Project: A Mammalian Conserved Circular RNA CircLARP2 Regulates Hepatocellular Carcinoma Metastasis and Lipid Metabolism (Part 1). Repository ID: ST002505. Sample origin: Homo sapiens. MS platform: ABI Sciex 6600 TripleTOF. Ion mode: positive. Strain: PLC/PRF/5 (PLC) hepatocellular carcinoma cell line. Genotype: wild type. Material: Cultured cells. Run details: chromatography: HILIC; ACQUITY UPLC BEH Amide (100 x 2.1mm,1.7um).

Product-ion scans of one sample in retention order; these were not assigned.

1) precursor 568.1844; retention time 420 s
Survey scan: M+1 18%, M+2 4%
550.158 5
568.188 999

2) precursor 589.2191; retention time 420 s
180.085 999
572.309 157
584.132 471
584.156 471
584.176 157

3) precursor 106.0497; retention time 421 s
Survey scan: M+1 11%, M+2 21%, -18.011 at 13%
42.036 999

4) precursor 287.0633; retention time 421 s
70.067 999

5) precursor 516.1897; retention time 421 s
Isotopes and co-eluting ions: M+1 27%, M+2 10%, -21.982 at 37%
396.128 500
397.142 500
415.135 999
454.192 999
498.212 500

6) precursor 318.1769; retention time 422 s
70.062 749
96.041 250
113.052 250
127.090 250
130.047 250
130.076 250
130.088 500
155.068 250
172.104 749
181.095 250
189.128 749
196.100 250
241.120 250
242.087 250
242.107 999
255.154 500
259.125 250
268.125 250
273.132 250
273.151 749
284.097 250
300.169 500

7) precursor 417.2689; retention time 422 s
60.075 48
70.063 72
84.079 24
86.097 48
110.069 24
113.070 24
115.091 24
129.054 48
130.078 24
130.084 48
141.094 24
153.100 24
158.087 48
175.115 48
184.095 24
189.159 97
191.102 24
201.104 24
213.087 24
287.128 48
304.175 48
417.267 999

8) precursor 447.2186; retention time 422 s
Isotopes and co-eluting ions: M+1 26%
70.061 59
86.095 59
102.058 59
116.064 117
126.059 117
129.091 59
133.094 59
158.092 176
175.111 176
175.126 473
226.121 59
227.088 59
239.114 117
241.137 59
252.084 59
255.100 176
269.125 176
287.125 117
315.143 117
403.191 117
429.207 117
447.217 999

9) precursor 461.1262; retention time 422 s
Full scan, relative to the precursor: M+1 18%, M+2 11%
70.060 78
104.100 78
119.083 78
129.099 155
216.135 155
217.136 78
258.103 78
259.061 78
310.147 155
328.170 155
332.163 78
363.186 78
374.086 78
461.121 999

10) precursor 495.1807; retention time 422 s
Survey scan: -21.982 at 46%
123.045 46
126.058 46
143.027 46
155.042 46
178.054 46
238.070 92
243.079 46
243.092 92
274.106 46
275.063 185
314.122 46
358.116 770
358.129 359
375.144 92
486.172 46
495.177 999

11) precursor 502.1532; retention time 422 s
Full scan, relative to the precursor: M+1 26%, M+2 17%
218.146 56
259.061 56
282.045 113
282.062 169
290.035 113
382.092 56
485.122 113
485.144 113
502.150 999

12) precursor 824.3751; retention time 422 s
215.085 103
215.100 34
317.157 199
317.172 171
410.003 34
410.037 69
415.112 34
428.002 34
428.040 137
428.063 69
502.150 34
807.335 34
821.773 34
821.825 34
821.853 34
824.377 999
